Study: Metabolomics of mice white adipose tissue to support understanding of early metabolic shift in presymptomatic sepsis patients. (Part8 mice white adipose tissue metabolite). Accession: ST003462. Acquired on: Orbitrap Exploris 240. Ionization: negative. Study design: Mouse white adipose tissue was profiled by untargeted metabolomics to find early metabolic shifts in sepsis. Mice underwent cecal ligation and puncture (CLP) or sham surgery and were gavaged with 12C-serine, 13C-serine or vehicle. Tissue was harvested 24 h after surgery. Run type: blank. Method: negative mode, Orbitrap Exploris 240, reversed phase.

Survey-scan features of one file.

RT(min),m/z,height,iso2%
13.78,207.931,6.0e4,-
13.78,489.826,5.3e4,-
13.78,178.961,4.3e4,-
13.78,134.047,4.0e4,-
13.78,147.942,3.0e4,-
13.78,482.811,2.9e4,-
13.78,348.839,2.9e4,-
13.78,342.824,2.7e4,-
13.78,308.864,2.4e4,-
13.80,223.902,1.0e5,-
13.80,309.857,4.3e4,-
13.80,206.855,4.2e4,-
13.80,182.902,3.9e4,-
13.80,321.872,2.9e4,-
13.81,667.704,4.1e4,-
13.81,657.716,3.7e4,-
13.81,251.915,3.5e4,-
13.81,355.850,3.5e4,-
13.81,494.815,3.0e4,-
13.81,748.724,3.0e4,-
13.81,369.878,2.9e4,-
13.81,321.889,2.7e4,-
13.82,175.942,5.1e4,-
13.82,327.831,5.0e4,-
13.82,302.874,4.1e4,-
13.82,451.808,3.4e4,-
13.82,246.908,3.3e4,-
13.82,193.997,2.6e4,-
13.82,525.773,2.5e4,-
13.83,398.887,3.2e4,-
13.83,480.793,2.7e4,-
13.83,134.988,2.4e4,-
13.84,257.919,5.4e4,-
13.84,669.750,4.1e4,-
13.84,162.934,3.5e4,-
13.84,262.858,3.2e4,-
13.84,141.936,3.1e4,-
13.84,437.814,2.9e4,-
13.85,174.926,6.3e4,-
13.85,136.906,3.9e4,-
13.85,535.807,3.5e4,-
13.85,130.940,2.7e4,-
13.86,672.780,3.9e4,-
13.86,404.954,3.8e4,-
13.86,333.864,3.3e4,-
13.86,328.891,3.0e4,-
13.86,602.765,2.4e4,-
13.87,367.877,3.1e4,-
13.87,214.880,2.9e4,-
13.87,493.819,2.5e4,-
13.88,218.952,3.9e4,-
13.88,261.901,2.6e4,-
13.89,191.928,3.8e4,-
13.89,174.952,3.4e4,-
13.89,725.738,3.1e4,-
13.90,102.934,6.1e4,-
13.90,241.914,3.7e4,-
13.90,336.846,2.7e4,-
13.90,337.875,2.4e4,-
13.92,344.864,3.3e4,-
13.92,221.842,2.7e4,-
13.93,157.881,3.8e4,-
13.93,101.981,3.7e4,-
13.93,209.919,3.6e4,-
13.93,204.974,3.5e4,-
13.93,541.824,3.4e4,-
13.94,790.695,3.3e4,-
13.94,159.878,3.0e4,-
13.94,299.825,2.9e4,-
13.94,402.851,2.5e4,-
13.95,89.941,4.7e4,-
13.95,159.887,3.8e4,-
13.95,466.796,3.2e4,-
13.95,306.908,2.9e4,-
13.95,261.881,2.7e4,-
13.95,355.849,2.5e4,-
13.96,530.791,3.3e4,-
13.96,532.788,2.9e4,-
13.96,293.178,2.7e4,-
13.97,219.951,9.4e4,-
13.97,102.933,6.2e4,-
13.97,126.874,3.9e4,-
13.97,319.890,3.9e4,-
13.97,756.741,3.5e4,-
13.97,146.884,3.4e4,-
13.97,261.889,2.7e4,-
13.98,158.939,4.7e4,-
13.98,318.798,4.5e4,-
13.98,418.846,3.9e4,-
13.98,123.911,3.6e4,-
13.98,114.949,3.4e4,-
13.98,611.717,3.4e4,-
13.98,181.907,3.3e4,-
13.98,265.148,2.9e4,-
13.98,306.924,2.6e4,-
13.99,274.960,3.9e4,-
13.99,262.888,3.8e4,-
13.99,507.876,3.6e4,-
13.99,557.871,3.5e4,-
13.99,539.825,2.7e4,-
14.00,365.884,3.9e4,-
14.00,464.164,3.8e4,-
14.00,690.749,3.3e4,-
14.00,522.776,3.1e4,-
14.00,403.850,2.8e4,-
14.01,186.934,4.4e4,-
14.01,518.831,4.1e4,-
14.01,544.819,3.7e4,-
14.01,117.000,3.4e4,-
14.01,678.796,3.4e4,-
14.01,450.842,3.1e4,-
14.01,556.720,3.1e4,-
14.01,404.954,2.8e4,-
14.02,223.951,5.0e4,-
14.02,669.750,3.3e4,-
14.02,488.808,3.0e4,-
14.02,174.961,2.7e4,-
14.02,748.726,2.4e4,-
14.04,262.858,4.6e4,-
14.04,131.944,3.5e4,-
14.04,527.808,3.4e4,-
14.04,221.842,3.3e4,-
14.04,394.818,3.0e4,-
14.04,203.074,2.6e4,-
14.05,102.933,6.9e4,-
14.05,133.904,4.0e4,-
14.05,306.908,3.8e4,-
14.05,407.879,3.5e4,-
14.05,168.836,3.1e4,-
14.05,417.850,3.0e4,-
14.05,657.717,3.0e4,-
14.06,228.897,3.8e4,-
14.06,193.840,3.6e4,-
14.07,454.135,3.3e4,-
14.07,134.988,3.1e4,-
14.07,306.859,3.0e4,-
14.07,130.939,2.6e4,-
14.08,219.951,1.1e5,-
14.08,285.853,4.8e4,-
14.08,414.851,3.3e4,-
14.09,147.939,4.3e4,-
14.09,130.984,4.2e4,-
14.09,594.838,3.5e4,-
14.09,325.907,3.1e4,-
14.09,336.846,3.1e4,-
14.09,582.881,2.8e4,-
14.09,314.848,2.8e4,-
14.09,591.763,2.7e4,-
14.09,355.849,2.7e4,-
14.09,131.935,2.5e4,-
14.10,127.942,4.7e4,-
14.10,142.929,4.6e4,-
14.10,132.923,4.4e4,-
14.10,202.929,4.1e4,-
14.10,241.914,4.1e4,-
14.10,171.947,3.8e4,-
14.10,167.924,3.0e4,-
14.11,624.707,5.1e4,-
14.11,104.929,5.1e4,-
14.11,474.781,4.8e4,-
14.11,219.845,4.3e4,-
14.11,426.829,4.3e4,-
14.11,308.864,3.8e4,-
14.11,432.182,3.7e4,-
14.11,350.858,3.5e4,-
14.11,321.872,2.9e4,-
14.11,488.780,2.9e4,-
14.11,328.891,2.4e4,-
14.12,462.877,6.4e4,-
14.12,149.004,4.8e4,-
14.12,495.791,2.9e4,-
14.12,597.789,2.8e4,-
14.12,324.846,2.5e4,-
14.13,367.877,3.6e4,-
14.13,290.890,3.1e4,-
14.13,256.920,2.7e4,-
14.13,174.961,2.6e4,-
14.15,464.803,4.6e4,-
14.15,224.909,4.0e4,-
14.15,517.779,3.0e4,-
14.16,134.047,3.5e4,-
14.16,539.825,3.1e4,-
14.16,172.830,2.9e4,-
14.16,204.897,2.8e4,-
14.17,154.974,3.5e4,-
14.17,679.706,3.2e4,-
14.18,266.897,4.7e4,-
14.18,297.925,4.3e4,-
14.18,189.940,2.4e4,-
14.18,337.875,2.3e4,-
14.19,238.858,4.2e4,-
14.19,544.818,4.1e4,-
14.19,256.868,4.0e4,-
14.19,561.865,3.6e4,-
14.19,535.807,3.0e4,-
14.19,477.778,3.0e4,-
14.20,102.934,7.2e4,-
14.20,327.906,3.6e4,-
14.20,348.839,3.5e4,-
14.20,141.868,3.2e4,-
